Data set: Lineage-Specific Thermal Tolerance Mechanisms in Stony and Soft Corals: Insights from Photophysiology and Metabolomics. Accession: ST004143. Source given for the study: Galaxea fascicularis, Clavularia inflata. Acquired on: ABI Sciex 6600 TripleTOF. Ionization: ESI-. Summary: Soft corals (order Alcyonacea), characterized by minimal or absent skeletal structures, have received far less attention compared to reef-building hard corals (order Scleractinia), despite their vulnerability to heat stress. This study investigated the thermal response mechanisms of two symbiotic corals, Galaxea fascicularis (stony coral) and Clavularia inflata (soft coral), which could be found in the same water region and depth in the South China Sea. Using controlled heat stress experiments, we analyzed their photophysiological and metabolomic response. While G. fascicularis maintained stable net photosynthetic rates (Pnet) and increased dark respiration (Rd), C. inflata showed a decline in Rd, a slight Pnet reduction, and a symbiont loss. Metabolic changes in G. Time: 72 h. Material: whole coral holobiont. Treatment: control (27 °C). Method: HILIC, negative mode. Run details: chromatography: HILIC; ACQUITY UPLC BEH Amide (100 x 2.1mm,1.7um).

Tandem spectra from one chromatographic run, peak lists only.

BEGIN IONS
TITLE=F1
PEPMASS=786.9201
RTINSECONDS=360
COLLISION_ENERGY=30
59.0149 3
141.0153 22
223.0126 2
328.9654 1
458.9124 10
540.9095 64
622.9167 100
622.9686 3
622.9993 2
704.9218 45
END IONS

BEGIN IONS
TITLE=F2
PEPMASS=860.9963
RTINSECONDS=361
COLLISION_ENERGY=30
141.0164 14
368.9785 8
410.9867 22
450.9830 9
451.0060 5
492.9883 22
532.9820 41
551.0255 4
574.9847 13
575.0148 4
614.9844 100
656.9732 5
657.0078 12
678.9974 4
692.9379 4
696.9494 9
696.9893 86
779.0042 11
END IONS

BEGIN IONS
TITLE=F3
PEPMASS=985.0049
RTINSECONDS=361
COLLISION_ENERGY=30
141.0172 3
328.9819 1
410.9880 7
492.9878 5
574.9954 27
656.9943 54
739.0040 100
739.0583 2
821.0037 89
821.1036 1
903.0084 18
END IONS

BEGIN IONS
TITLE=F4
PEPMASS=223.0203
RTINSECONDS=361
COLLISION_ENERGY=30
59.0155 100
END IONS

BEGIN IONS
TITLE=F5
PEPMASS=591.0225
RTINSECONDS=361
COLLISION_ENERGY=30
59.0149 3
141.0162 100
181.0115 2
223.0180 44
246.9773 2
263.0086 23
305.0229 17
327.0115 1
328.9706 2
328.9865 5
345.0129 24
387.0338 3
END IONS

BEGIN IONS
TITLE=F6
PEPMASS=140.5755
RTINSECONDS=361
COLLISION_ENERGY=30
59.0149 100
END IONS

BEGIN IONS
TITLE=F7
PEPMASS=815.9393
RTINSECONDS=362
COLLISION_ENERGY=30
59.0135 14
141.0157 100
142.0209 2
223.0167 6
246.9732 1
305.0180 5
410.9865 13
486.9657 8
569.9532 3
END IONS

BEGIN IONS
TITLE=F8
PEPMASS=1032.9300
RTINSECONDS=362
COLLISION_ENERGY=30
59.0142 1
141.0166 23
704.9174 11
704.9412 1
704.9766 2
786.9252 43
868.9249 95
950.9136 100
950.9775 2
951.0044 7
991.9792 5
1032.9241 18
END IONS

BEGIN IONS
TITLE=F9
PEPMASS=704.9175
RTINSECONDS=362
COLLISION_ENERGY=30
59.0132 1
141.0187 11
368.9750 1
376.9064 7
458.9073 55
540.9120 100
541.2214 1
622.9158 24
END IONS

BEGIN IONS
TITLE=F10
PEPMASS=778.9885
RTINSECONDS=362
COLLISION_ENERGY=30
141.0215 3
246.9828 3
328.9840 11
368.9768 12
410.9832 68
450.9764 34
492.9886 20
493.0186 2
514.9669 2
516.9517 2
532.9807 100
533.0241 2
574.9630 2
574.9890 14
614.9860 60
656.9933 2
678.9733 2
696.9880 16
END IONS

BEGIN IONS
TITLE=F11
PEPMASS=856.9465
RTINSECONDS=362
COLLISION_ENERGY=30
59.0128 11
141.0171 100
223.0218 7
305.0225 1
630.9630 6
630.9876 2
712.9313 7
712.9785 18
752.8406 3
END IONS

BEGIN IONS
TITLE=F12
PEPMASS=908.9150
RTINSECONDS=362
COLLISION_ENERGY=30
141.0171 9
519.0240 6
556.9390 4
580.9050 12
638.9367 11
662.9160 25
720.9588 20
726.9021 7
744.9157 100
764.9494 9
764.9816 7
765.0173 5
786.8956 11
786.9344 26
802.9251 4
802.9576 12
826.9158 57
826.9600 4
END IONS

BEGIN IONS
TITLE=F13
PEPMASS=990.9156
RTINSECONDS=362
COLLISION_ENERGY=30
141.0143 15
223.0173 1
662.9019 7
744.9003 5
744.9231 16
767.0331 2
786.9133 12
786.9527 5
802.9191 2
826.9316 94
868.9326 33
908.9099 100
990.9200 20
END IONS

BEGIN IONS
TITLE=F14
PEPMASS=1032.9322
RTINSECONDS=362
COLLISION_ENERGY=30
59.0162 4
141.0164 18
622.9156 3
704.9005 9
704.9355 4
786.9001 17
786.9412 23
868.8755 7
868.9246 52
909.9437 7
950.8491 7
950.9276 100
1032.9392 30
END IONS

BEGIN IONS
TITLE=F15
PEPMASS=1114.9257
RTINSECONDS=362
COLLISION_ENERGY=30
60.9413 3
141.0152 12
141.0259 3
223.0257 4
786.9286 47
868.9323 44
950.8750 6
950.9139 27
950.9399 65
950.9773 11
1032.8821 43
1032.9072 6
1032.9451 100
1032.9822 6
1033.0244 6
1073.9469 6
1074.4597 9
1114.9298 82
END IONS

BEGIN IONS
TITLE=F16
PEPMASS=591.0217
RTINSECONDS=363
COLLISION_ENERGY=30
59.0162 2
141.0172 100
143.0221 1
181.0078 5
223.0214 42
246.9852 2
263.0137 23
305.0267 14
305.0470 1
328.9874 5
345.0184 26
387.0218 5
409.0197 2
427.0441 1
END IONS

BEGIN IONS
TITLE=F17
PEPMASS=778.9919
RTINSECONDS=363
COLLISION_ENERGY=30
141.0164 3
246.9842 2
328.9857 11
368.9742 7
410.9841 77
450.9805 32
492.9762 6
492.9923 11
514.9653 2
532.9803 100
574.9822 8
575.0118 6
596.9764 2
614.9861 62
678.9678 2
696.9421 4
696.9877 8
697.0101 3
END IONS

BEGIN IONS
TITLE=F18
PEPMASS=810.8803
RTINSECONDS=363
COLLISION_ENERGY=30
59.0145 4
141.0155 40
400.8405 2
400.8714 7
482.8709 13
564.8387 8
564.8693 66
584.9283 3
646.8555 28
646.8802 73
646.9016 50
728.8770 100
END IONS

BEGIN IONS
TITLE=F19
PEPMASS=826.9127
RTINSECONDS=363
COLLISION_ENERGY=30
141.0168 15
410.9874 8
498.9049 16
540.8999 13
540.9341 11
556.9383 26
580.8925 30
580.9151 8
580.9240 14
601.0280 8
622.8869 10
622.9158 10
638.9492 80
662.9107 94
662.9333 18
704.9355 22
720.9459 22
744.9132 100
END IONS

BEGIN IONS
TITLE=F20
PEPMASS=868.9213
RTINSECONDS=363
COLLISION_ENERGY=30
59.0148 3
141.0147 13
223.0127 2
458.9099 7
540.9083 16
622.9076 44
704.9184 100
786.9260 62
868.9199 2
END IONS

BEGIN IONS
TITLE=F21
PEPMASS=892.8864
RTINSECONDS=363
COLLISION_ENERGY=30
59.0153 5
141.0164 33
482.8663 4
646.8737 31
728.8528 26
728.8805 59
810.8559 14
810.8964 100
END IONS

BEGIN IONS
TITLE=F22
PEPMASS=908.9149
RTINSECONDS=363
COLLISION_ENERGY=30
59.0110 5
141.0155 16
580.8721 7
638.9119 6
638.9456 14
662.9095 24
662.9343 13
683.0298 8
704.9122 16
720.9007 6
720.9553 31
744.9241 100
802.9352 6
802.9605 10
808.9238 6
826.9132 99
864.7449 11
908.9218 18
END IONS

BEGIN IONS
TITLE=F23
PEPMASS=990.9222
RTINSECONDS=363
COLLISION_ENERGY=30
141.0156 10
662.8911 8
744.8990 37
786.9200 18
802.9421 11
826.8618 8
826.9165 66
868.8847 23
868.9106 6
884.9386 9
884.9779 12
887.0322 12
908.9080 100
990.9320 40
END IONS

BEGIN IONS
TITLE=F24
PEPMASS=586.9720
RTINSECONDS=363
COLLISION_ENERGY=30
59.0163 25
141.0163 100
141.0279 15
328.9951 12
400.8795 20
458.9100 25
540.9108 49
540.9326 13
END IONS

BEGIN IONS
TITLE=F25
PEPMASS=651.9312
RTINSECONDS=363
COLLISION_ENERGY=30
59.0163 22
99.0055 9
141.0189 100
322.9676 34
323.9683 17
404.9709 13
487.9827 14
END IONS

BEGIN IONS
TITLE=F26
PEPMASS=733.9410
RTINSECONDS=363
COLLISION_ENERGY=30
59.0170 17
141.0149 100
486.9680 46
END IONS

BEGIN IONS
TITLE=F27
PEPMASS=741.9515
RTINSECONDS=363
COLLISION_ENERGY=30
59.0150 10
141.0164 44
328.9790 26
329.9894 20
410.9811 12
411.0022 12
411.9864 78
451.9862 58
494.0001 27
515.9549 15
515.9768 46
532.9800 36
533.9906 100
577.9724 16
597.9749 45
599.9580 13
615.9860 54
679.9713 14
END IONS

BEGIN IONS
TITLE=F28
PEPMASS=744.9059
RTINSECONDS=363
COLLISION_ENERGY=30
416.8955 18
434.9530 45
436.9465 17
474.9459 57
498.8990 65
516.9398 18
518.9627 11
519.0100 21
540.9067 41
556.9428 86
580.8929 45
580.9138 100
600.9556 16
601.0068 33
622.9438 17
638.9479 62
662.9016 85
662.9284 27
END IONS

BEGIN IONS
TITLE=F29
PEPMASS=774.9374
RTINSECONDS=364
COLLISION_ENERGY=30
59.0137 8
141.0152 100
630.9659 87
652.9525 38
END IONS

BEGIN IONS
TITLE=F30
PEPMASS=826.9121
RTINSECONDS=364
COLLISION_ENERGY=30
141.0197 34
223.0181 14
434.9372 12
556.9409 59
580.8875 17
580.9100 27
601.0326 10
622.9265 19
638.9445 93
662.9017 87
662.9349 30
682.9943 11
683.0211 11
704.9330 11
720.9526 95
726.9036 22
744.8810 15
744.9070 100
END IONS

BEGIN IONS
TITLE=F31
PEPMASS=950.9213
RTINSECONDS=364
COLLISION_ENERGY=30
59.0142 2
141.0178 10
622.9161 15
704.9152 57
704.9315 22
786.9238 76
868.9210 100
950.9185 15
END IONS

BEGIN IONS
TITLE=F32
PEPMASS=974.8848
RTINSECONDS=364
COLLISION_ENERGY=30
59.0137 6
141.0198 16
728.8828 14
728.8979 18
810.8591 25
810.8963 60
851.9272 21
892.8889 100
974.8748 20
END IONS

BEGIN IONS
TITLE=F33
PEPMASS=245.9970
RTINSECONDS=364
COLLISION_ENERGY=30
59.0146 100
END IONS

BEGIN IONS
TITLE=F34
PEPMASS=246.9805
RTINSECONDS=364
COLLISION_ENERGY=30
59.0142 100
141.0145 2
END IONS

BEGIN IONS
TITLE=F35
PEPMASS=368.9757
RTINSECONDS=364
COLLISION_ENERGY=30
59.0140 28
99.0065 1
141.0170 16
164.9784 2
186.9586 5
204.9698 100
246.9780 7
END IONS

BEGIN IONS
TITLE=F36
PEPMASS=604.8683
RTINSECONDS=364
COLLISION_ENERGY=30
141.0159 8
294.9022 9
334.8823 9
334.8952 2
398.8955 2
400.8704 62
416.8946 6
416.9094 22
440.8624 100
460.9234 7
460.9520 9
482.8889 2
498.9171 7
522.8691 30
END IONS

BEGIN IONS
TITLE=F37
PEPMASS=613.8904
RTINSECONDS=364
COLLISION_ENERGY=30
59.0139 29
141.0169 100
141.0303 22
367.9732 24
449.9730 66
506.8306 42
END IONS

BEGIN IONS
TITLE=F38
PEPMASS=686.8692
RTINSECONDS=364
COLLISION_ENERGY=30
59.0143 5
141.0149 12
400.8612 26
440.8499 19
482.8519 11
482.8751 22
498.8834 9
498.9067 48
504.8486 4
522.8590 100
542.9787 12
564.8782 4
580.8962 44
580.9163 12
586.8537 32
604.8629 45
604.8816 12
624.9824 29
END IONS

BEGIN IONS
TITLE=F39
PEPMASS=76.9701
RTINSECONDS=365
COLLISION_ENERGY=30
59.9680 100
76.9698 52
END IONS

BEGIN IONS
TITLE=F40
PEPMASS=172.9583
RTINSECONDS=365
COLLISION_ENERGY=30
76.9716 8
136.9377 100
154.9410 11
END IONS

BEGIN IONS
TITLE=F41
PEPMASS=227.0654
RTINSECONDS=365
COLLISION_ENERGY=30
41.9964 1
56.9959 7
59.0142 100
60.9950 1
61.0191 2
84.0465 2
99.0071 8
109.0393 5
127.0506 4
128.0365 2
145.0619 4
END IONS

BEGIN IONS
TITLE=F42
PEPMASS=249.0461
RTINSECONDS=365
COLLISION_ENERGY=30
59.0137 100
167.0395 9
END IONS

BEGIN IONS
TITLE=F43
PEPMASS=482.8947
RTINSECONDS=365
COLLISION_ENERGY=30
294.9040 3
400.8671 100
END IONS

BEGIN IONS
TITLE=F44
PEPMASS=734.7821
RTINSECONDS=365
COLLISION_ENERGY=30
141.0181 9
526.9823 10
612.8096 21
652.7606 12
652.8071 100
672.8998 3
734.7916 33
END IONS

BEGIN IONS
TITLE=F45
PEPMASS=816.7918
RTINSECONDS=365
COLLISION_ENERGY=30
141.0170 17
612.7918 61
652.7956 100
734.7808 66
734.8184 93
END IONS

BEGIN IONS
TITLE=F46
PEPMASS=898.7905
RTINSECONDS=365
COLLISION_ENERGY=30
144.9763 19
816.8042 100
END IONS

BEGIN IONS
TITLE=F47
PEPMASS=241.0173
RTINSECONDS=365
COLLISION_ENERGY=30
59.0138 100
114.9726 87
115.0242 30
158.9586 44
158.9674 12
159.0103 53
END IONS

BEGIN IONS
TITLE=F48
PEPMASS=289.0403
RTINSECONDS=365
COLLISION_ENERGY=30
59.0119 18
61.0166 12
167.0432 100
END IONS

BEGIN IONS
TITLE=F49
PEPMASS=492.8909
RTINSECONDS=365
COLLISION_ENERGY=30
59.0126 3
141.0176 3
164.9775 2
246.9783 100
247.0849 2
328.8755 2
328.9848 35
410.9016 1
430.8831 1
END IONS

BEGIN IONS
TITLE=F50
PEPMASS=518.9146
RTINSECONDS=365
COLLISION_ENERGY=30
59.0158 3
228.9326 7
246.9702 1
270.9441 20
271.0269 3
272.9054 3
272.9524 3
310.9334 100
352.9417 20
354.9011 2
354.9248 2
354.9566 5
355.0072 4
374.9388 3
392.9374 35
412.8432 5
456.9296 2
END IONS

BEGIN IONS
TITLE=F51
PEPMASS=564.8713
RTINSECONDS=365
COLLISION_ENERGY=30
334.8946 6
334.9088 3
347.8959 3
378.9779 6
400.8693 100
482.8622 3
482.8837 8
END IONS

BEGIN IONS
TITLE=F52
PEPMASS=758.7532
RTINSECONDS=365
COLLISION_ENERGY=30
674.7905 30
718.7678 100
END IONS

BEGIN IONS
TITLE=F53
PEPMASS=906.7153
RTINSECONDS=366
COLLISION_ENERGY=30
824.7065 27
824.7297 27
824.7579 100
906.7242 70
END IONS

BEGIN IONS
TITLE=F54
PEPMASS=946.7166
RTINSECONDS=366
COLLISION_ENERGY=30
141.0178 20
840.7616 13
864.7213 13
946.7227 100
END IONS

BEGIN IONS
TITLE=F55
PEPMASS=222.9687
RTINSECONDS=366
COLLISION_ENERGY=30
59.0143 100
141.0165 1
END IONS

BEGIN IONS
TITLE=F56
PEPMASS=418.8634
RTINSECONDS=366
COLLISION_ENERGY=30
188.9407 13
228.9357 5
273.0094 7
277.9167 2
294.9032 100
294.9915 4
312.9984 8
337.2371 2
361.9495 2
378.8711 17
378.9781 2
400.8755 2
END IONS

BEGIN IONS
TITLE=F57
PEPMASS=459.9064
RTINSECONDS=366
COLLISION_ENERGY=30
209.0877 19
294.8960 66
294.9096 66
333.9197 23
377.9107 100
END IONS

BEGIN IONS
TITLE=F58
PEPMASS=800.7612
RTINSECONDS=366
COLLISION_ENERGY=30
718.7579 100
718.7901 71
800.7610 62
END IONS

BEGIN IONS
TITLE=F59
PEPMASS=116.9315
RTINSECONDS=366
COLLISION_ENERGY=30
59.0137 3
76.9747 8
99.9289 100
END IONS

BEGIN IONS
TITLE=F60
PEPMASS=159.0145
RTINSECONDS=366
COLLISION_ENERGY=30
59.0142 100
97.0258 17
END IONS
